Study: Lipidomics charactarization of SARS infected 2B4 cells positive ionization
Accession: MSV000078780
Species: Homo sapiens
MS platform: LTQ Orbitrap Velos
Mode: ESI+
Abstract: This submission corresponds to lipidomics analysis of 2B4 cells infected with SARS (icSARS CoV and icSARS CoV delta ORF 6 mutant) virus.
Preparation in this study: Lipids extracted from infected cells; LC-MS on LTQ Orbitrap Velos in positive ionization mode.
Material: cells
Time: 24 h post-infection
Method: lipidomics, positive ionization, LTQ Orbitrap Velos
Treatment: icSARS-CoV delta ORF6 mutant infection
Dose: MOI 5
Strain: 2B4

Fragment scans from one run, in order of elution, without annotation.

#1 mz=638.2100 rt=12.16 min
621.1813:100% 193.0477:67% 149.0220:62% 194.0512:33% 150.0253:27% 535.1088:16% 195.0529:14% 387.0931:10% 386.0919:8% 151.0265:7% 361.0784:7% 343.0680:7% 342.0659:6% 360.0761:6% 199.0732:6% 341.0608:5% 217.0838:5% 385.0894:5% 534.1042:4% 262.1133:4% 359.0702:4% 200.0762:3%

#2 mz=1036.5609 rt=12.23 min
1001.5726:100% 601.3282:17% 801.4574:14% 873.5192:12% 673.4295:9% 473.2776:7% 401.2476:7% 929.4849:6% 1019.5389:4% 273.1051:3% 729.4748:2%

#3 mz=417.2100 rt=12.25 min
119.0845:100% 120.0878:60% 121.0911:14% 346.9720:3% 400.9759:2%

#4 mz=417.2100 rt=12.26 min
119.0375:100% 120.0300:70% 297.0788:25% 121.0155:20% 399.2155:19% 296.1002:19% 126.9853:8% 279.0830:8% 295.0916:6% 400.2427:6% 278.0981:5% 132.9921:5% 401.0004:4% 288.2674:4% 127.9667:4% 381.2567:4% 134.0211:3% 281.1580:3% 91.0452:3% 361.1700:3% 249.1308:2% 280.1139:2%

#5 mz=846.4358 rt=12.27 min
661.6498:100% 829.4926:53% 811.4920:34% 828.5417:31% 827.7808:20% 531.4319:11% 793.4677:11% 564.0710:10% 647.6434:10% 731.5677:9% 415.3392:9% 790.3934:8% 810.4335:8% 830.8004:8% 660.7140:7% 562.2523:7% 695.2864:7% 503.5916:6% 802.5994:6% 432.3533:6% 605.7528:5% 709.4570:5%

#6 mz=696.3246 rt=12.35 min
493.2561:100% 511.2310:16% 679.3193:12% 227.0215:9% 678.4980:4%

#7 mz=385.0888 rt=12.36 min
385.0888:100% 341.0629:19% 349.2319:12% 193.0480:12% 359.0731:11% 149.0222:4% 285.1208:3% 249.1438:3% 175.0376:2% 129.0437:1% 279.1544:1% 119.0847:1% 219.0635:1% 331.2219:1% 329.1346:1% 297.0369:1%

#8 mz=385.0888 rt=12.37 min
349.2370:100% 367.2373:27% 329.1623:12% 366.2788:11% 341.1112:7% 285.1220:6% 353.1967:5% 303.0550:4% 119.0462:3% 368.2459:3% 339.2946:3% 348.3096:2% 325.1801:2% 355.2237:2%

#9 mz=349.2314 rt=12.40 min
279.1465:100% 249.1395:66% 331.1998:20% 321.2253:6% 319.1972:6% 261.1359:3% 221.1383:2%

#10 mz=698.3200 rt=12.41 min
493.2503:100% 681.3543:30% 513.2224:18% 495.2309:18% 689.4965:16% 494.2160:14% 680.6981:10% 229.0074:8% 587.2383:5% 654.8069:4% 227.0547:4% 228.0795:2% 618.8436:2% 663.3207:2% 518.5374:2%

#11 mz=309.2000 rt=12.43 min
221.1153:100% 253.1412:93% 115.0379:37% 309.2025:23% 193.1207:15% 165.0533:9% 203.1043:6% 175.1100:6% 277.1787:6% 133.0999:5% 197.0779:5% 121.1003:4% 249.1827:3% 179.1047:3% 291.1730:3%

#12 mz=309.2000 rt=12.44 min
253.0824:100% 221.0671:58% 277.1246:51% 291.1277:21% 263.1519:12% 115.0315:8% 193.1075:5% 281.2042:3% 231.0754:3% 199.0564:3% 248.9962:3% 235.1015:3% 259.1917:3% 161.1315:2% 239.1164:2%

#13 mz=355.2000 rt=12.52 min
319.2215:100% 249.1438:48% 221.1492:43% 355.1976:19% 215.0426:8% 285.1209:7% 285.0075:7% 291.2270:5% 179.0663:4% 267.1544:3%

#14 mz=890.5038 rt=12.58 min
855.4835:100% 801.4560:28% 673.4084:24% 655.3973:24% 455.2625:23% 473.2805:23% 873.5087:13% 255.1131:13% 601.3369:10% 273.1404:9% 401.2100:8% 856.2001:4% 783.4555:4% 729.3818:3%

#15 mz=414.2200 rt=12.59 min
397.1636:100% 280.1811:38% 396.2687:27% 279.1351:25% 263.1593:18% 133.0276:7% 379.2110:6% 316.2133:2% 264.1643:2%

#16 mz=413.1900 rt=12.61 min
279.1052:100% 395.1924:26% 133.0024:14% 119.0396:6% 263.0986:2%

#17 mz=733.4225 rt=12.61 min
184.0719:100% 221.1491:16% 185.0752:15% 249.1437:12% 319.2216:7%

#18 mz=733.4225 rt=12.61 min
319.1738:100% 184.0090:34% 716.4186:31% 221.1102:20% 249.0976:12% 715.3652:6% 184.9886:6% 733.4194:5% 698.3799:4%

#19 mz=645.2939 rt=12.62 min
135.0793:100% 250.0876:57% 173.0946:18% 419.2180:9% 534.2265:8% 325.1774:3% 107.0481:3%

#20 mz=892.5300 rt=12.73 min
875.5161:100% 857.4998:19% 803.4672:14% 771.4543:9% 373.1805:6% 876.3467:4% 675.3843:3% 657.3990:3% 874.6157:3% 603.3479:2% 831.5964:2% 802.5328:2% 401.2731:2%

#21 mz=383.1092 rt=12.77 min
217.0449:100% 297.0099:89% 148.9951:62% 365.1688:6% 347.2159:4% 119.0376:2% 281.0706:2%

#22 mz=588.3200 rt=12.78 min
135.0792:100% 571.2910:59% 136.0825:54% 326.1801:35% 286.1494:27% 327.1831:25% 285.1459:19% 287.1523:17% 325.1769:13% 191.1047:11% 133.0636:11% 192.1084:9% 137.0856:8% 421.2232:8% 173.0945:6% 174.0979:6% 420.2207:5% 134.0667:4% 107.0488:3%

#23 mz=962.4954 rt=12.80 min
777.5020:100% 493.3514:61% 945.4940:50% 385.1613:45% 851.5665:37% 386.1631:29% 927.6284:18% 944.4229:15% 567.3658:9% 737.3065:8% 209.1243:5% 419.2614:5% 826.4845:5% 811.5936:5% 932.4174:4% 578.2775:4% 934.3564:4% 688.5220:4% 899.4932:4% 766.0223:4% 916.5466:4% 801.4730:4%

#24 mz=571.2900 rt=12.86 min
327.1566:100% 326.1553:94% 286.1033:92% 285.1156:65% 287.1017:59% 135.0129:55% 325.1455:51% 328.1668:45% 329.1555:33% 135.9992:31% 266.0831:26% 265.0828:16% 267.0999:15% 459.2411:14% 284.0918:10% 173.0095:9% 283.1077:8% 553.3068:7% 136.9761:7% 174.0314:7% 477.3059:6% 159.0318:6%

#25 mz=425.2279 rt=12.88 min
119.0324:100% 275.1137:20% 215.0436:20% 291.1038:19% 408.3070:15% 132.9971:12% 161.0752:11% 187.0479:7% 141.0242:7% 233.0697:6% 407.2339:6% 416.5077:6% 390.3227:5% 151.0171:5% 171.0407:4% 91.0402:3% 365.1425:3% 383.1483:3% 277.0307:3% 197.0311:2% 249.0467:2% 159.0712:2%

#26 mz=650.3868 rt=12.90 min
615.3124:100% 633.4074:16% 271.0422:11% 156.9801:6% 632.4667:4% 615.9435:3% 573.3303:2%

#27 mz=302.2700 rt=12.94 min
102.0445:100% 120.0480:44% 240.2076:31% 284.2229:31% 116.0640:16% 241.2035:15% 242.2016:8% 283.2055:8% 266.2298:6% 256.2010:5% 155.1137:5% 246.0895:5% 73.0335:4% 285.1579:3% 245.0998:3% 85.1165:3% 156.0918:3% 274.1832:3%

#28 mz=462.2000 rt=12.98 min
391.2780:100% 392.2813:57% 119.0846:45% 347.2523:27% 120.0877:22% 133.0637:16% 348.2556:13% 134.0669:9% 415.3135:5% 121.0907:5% 402.9581:5% 135.0792:4% 416.3169:4% 249.1436:3% 333.2355:3% 444.0207:2% 136.0821:2% 147.0789:2% 315.2270:2%

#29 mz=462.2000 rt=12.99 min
391.2848:100% 368.1742:86% 119.0402:68% 427.2502:52% 120.0483:44% 392.2603:40% 366.1818:20% 445.2335:18% 135.0217:18% 416.2367:17% 267.0825:15% 444.2651:14% 266.0800:12% 121.0485:11% 136.0904:11% 367.2065:11% 297.0909:10% 415.3291:9% 265.0836:9% 347.2543:8% 133.0234:8% 325.2099:7%

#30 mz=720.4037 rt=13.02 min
184.0717:100% 607.2329:18% 625.2407:5% 185.0749:3% 341.1010:3% 133.0862:2% 173.1037:2% 446.0556:2% 407.8073:2% 377.9755:2% 264.0584:2%

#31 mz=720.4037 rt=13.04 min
703.4011:100% 183.9946:56% 607.3204:48% 702.4243:30% 660.4312:17% 720.3988:17% 493.3035:11% 631.2781:10% 685.4015:10% 535.3586:7% 711.6826:6% 600.1903:5% 684.6510:4% 664.3397:4% 579.5819:4% 601.2542:3% 627.2863:3% 690.4352:3% 184.9422:3% 630.3381:3% 674.4845:3% 704.1856:2%

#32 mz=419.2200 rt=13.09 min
402.2360:100% 134.9948:73% 401.2391:12% 325.1297:8% 107.0166:7% 363.1200:5% 383.1340:5% 345.2045:4% 384.2781:4% 285.0508:3% 349.2814:3% 385.3517:2% 373.1630:2%

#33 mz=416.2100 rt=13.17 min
119.0419:100% 120.0329:62% 296.0790:28% 295.0904:16% 126.9931:9% 278.0572:7% 398.2465:6% 277.0724:5% 133.0054:5% 91.0644:3% 280.0908:3% 134.0057:3% 128.0225:3% 248.0868:3% 247.0669:2%

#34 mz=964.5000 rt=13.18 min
779.4518:100% 494.2675:55% 947.5176:52% 778.4506:37% 495.2520:35% 493.3167:24% 777.8012:7% 209.1408:5% 929.7279:4% 946.2313:3% 739.5673:3% 210.0971:2%

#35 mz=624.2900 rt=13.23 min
135.0793:100% 229.0781:40% 136.0827:9% 513.2180:8% 419.2170:7% 227.0810:6% 228.0848:4% 107.0482:3%

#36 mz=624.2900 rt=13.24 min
513.2153:100% 135.0066:11% 419.2016:10% 512.2611:8% 513.8669:4% 229.0418:4% 607.3348:2%

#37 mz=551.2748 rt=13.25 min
327.1625:100% 265.0849:90% 457.2300:39% 533.3055:24% 134.9912:19% 285.1103:14% 267.1024:13% 325.1433:13% 431.1846:13% 158.9999:12% 307.1303:11% 521.2025:7% 542.9625:7% 433.2845:7% 415.1657:6% 397.2113:5% 495.3370:5% 173.0909:5% 534.2853:5% 458.7551:4% 281.1904:4% 417.2222:4%

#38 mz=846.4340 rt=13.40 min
828.7152:100% 628.5804:58% 661.6438:55% 728.6795:43% 829.5087:43% 528.4515:31% 428.4143:13% 473.3367:13% 401.2108:10% 811.4908:10% 801.4688:9% 673.4987:9% 646.0170:8% 729.5441:7% 601.3434:7% 629.4473:7% 810.4001:6% 273.1763:6% 328.3009:5% 255.0946:4% 201.0623:4% 660.6371:3%

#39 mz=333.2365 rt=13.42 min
315.2161:100% 263.1579:50% 233.1160:46% 287.1906:20% 305.2232:17% 303.2275:14% 314.2743:13% 297.2974:13% 277.1224:12% 249.1497:10% 273.2117:10% 316.1985:9% 291.1699:8% 301.2126:8% 127.0713:7% 259.1329:6% 235.1301:5% 251.1526:5% 191.1223:5% 221.1131:5% 151.0970:4% 177.1445:4%

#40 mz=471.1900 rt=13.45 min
403.1256:100% 471.1891:54% 402.1228:44% 149.0220:42% 217.0839:27% 218.0873:26% 150.0254:21% 236.0977:18% 235.0944:16% 219.0896:16% 237.0997:14% 401.1194:10% 385.1156:10% 151.0269:8% 298.0401:7% 299.0425:6% 384.1126:6% 297.0369:3% 305.1622:3% 199.0738:2% 200.0775:2% 304.1590:2%

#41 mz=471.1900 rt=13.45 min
384.1149:100% 385.1070:78% 383.1169:24% 236.0630:18% 235.0417:16% 402.0995:7% 237.0518:7% 403.0813:6% 199.0295:5% 200.0179:5% 304.1244:4% 435.1660:3% 148.9627:3% 434.1668:3% 401.1824:2% 218.0375:2% 217.0440:2%

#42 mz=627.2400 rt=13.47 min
591.2916:100% 341.2943:19% 592.2811:11% 516.2505:4% 491.1758:4% 515.2448:3%

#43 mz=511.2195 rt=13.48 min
227.0453:100% 135.0089:77% 325.1793:58% 493.3533:15% 481.2508:8% 107.0614:5% 494.2921:5% 173.0813:4% 502.1994:4% 315.1851:4% 492.3592:4% 475.3186:4% 429.4378:4% 502.8462:3% 225.0513:3% 327.2078:3% 359.2150:3% 465.4243:3% 401.2715:2% 167.0904:2%

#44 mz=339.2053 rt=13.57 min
283.0955:100% 321.1874:20% 295.1588:18% 239.0664:12% 303.2022:8% 277.1523:7% 339.2019:6% 279.0718:5% 269.0883:4% 253.1280:3% 265.1165:2% 311.2599:2% 284.0674:2% 293.1783:2%

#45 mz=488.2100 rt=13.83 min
403.1254:100% 402.1226:39% 236.0976:30% 237.1000:24% 235.0945:23% 149.0220:21% 385.1155:16% 119.0848:13% 335.2518:13% 401.1170:11% 471.1888:11% 150.0253:9% 199.0736:8% 417.3297:8% 217.0832:7% 219.0909:6% 200.0772:6% 299.0444:5% 384.1121:5% 218.0883:5% 387.1998:4% 268.2613:3%

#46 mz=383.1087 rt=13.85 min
297.0133:100% 383.1129:83% 148.9712:23% 365.2243:13% 235.0645:12% 347.2198:8% 217.0485:5% 269.0489:5% 313.1262:3% 364.2586:2%

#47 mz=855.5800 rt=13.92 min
837.6568:100% 838.5786:74% 795.5981:28% 794.6669:11% 291.2163:3% 839.3101:3% 793.6057:3% 335.2606:2%

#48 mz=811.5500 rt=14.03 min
794.5175:100% 793.5971:79% 751.5279:26% 750.5905:6% 795.2448:5% 291.1897:3% 335.2153:2% 749.5435:2%

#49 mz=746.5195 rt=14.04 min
227.1985:100% 184.0718:40% 133.0848:10%

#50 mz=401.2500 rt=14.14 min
301.1454:100% 300.1521:54% 299.1583:24% 201.0450:13% 199.0273:9% 200.0367:6% 329.1102:4% 255.1265:3%

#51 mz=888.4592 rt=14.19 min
493.2668:100% 777.4269:80% 703.4139:40% 737.3506:30% 871.4835:15% 419.2217:9% 569.3005:9% 870.6276:3% 209.0379:2%

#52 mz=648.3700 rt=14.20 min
537.2973:100% 536.2921:36% 631.3080:17% 636.7424:9% 420.1855:8% 135.0443:8% 630.5320:7% 421.2543:6% 535.3517:6% 445.6518:4% 135.9672:4% 545.7448:4% 570.1060:3% 437.2574:3% 428.3446:3% 328.2160:2% 495.3106:2%

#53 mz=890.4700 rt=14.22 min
779.4565:100% 494.2763:82% 495.2673:67% 705.3994:53% 493.2619:40% 739.3982:32% 873.5814:32% 855.5061:25% 778.4724:22% 704.4086:19% 872.6779:18% 738.5160:13% 801.5150:11% 571.3613:7% 570.4078:7% 419.2751:5% 737.5309:5% 703.4326:4% 630.6201:4% 673.4842:4% 420.3108:4% 655.4030:4%

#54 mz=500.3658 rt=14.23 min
359.2688:100% 482.2802:23% 483.3209:16% 399.3192:3%

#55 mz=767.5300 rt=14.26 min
750.5417:100% 707.5274:35% 749.6292:28% 751.2194:5% 706.5958:5%

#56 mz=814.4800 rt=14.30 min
796.5868:100% 797.5883:38% 629.5916:33% 795.6367:4% 754.5766:4% 752.6379:2% 753.5649:2%

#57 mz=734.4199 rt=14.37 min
717.4573:100% 184.0159:63% 725.6232:30% 549.3621:11% 716.3500:9% 255.2597:4% 699.4169:4% 548.4831:3% 493.3143:3% 674.4933:3% 704.4302:3% 184.9097:3% 256.2223:2%

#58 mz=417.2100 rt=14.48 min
119.0353:100% 120.0223:68% 297.0858:27% 121.0370:20% 296.1040:19% 399.2291:17% 126.9762:8% 279.0759:8% 347.2188:7% 133.0105:6% 295.1206:5% 278.1557:5% 381.1933:4% 91.1110:4% 128.0460:4% 400.3563:4% 133.9885:4% 361.1506:4% 408.3492:3% 281.1170:3% 157.0737:3% 398.4051:3%

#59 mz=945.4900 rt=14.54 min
494.2397:100% 493.2830:89% 778.4586:52% 760.4067:48% 910.4743:43% 742.4150:39% 928.5898:29% 476.3281:16% 475.2332:16% 741.5193:12% 777.4382:8% 759.4084:8% 927.5103:6% 738.4166:6% 209.1038:5% 570.3535:5% 816.5651:5% 457.2715:4% 325.1387:3% 610.4217:2% 458.3821:2% 909.4998:2%

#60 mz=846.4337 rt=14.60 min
661.6339:100% 829.2792:20% 828.4342:11% 811.5819:7% 628.5945:6% 528.5222:5% 728.3557:4% 729.0905:4% 428.4907:2% 803.6221:2%
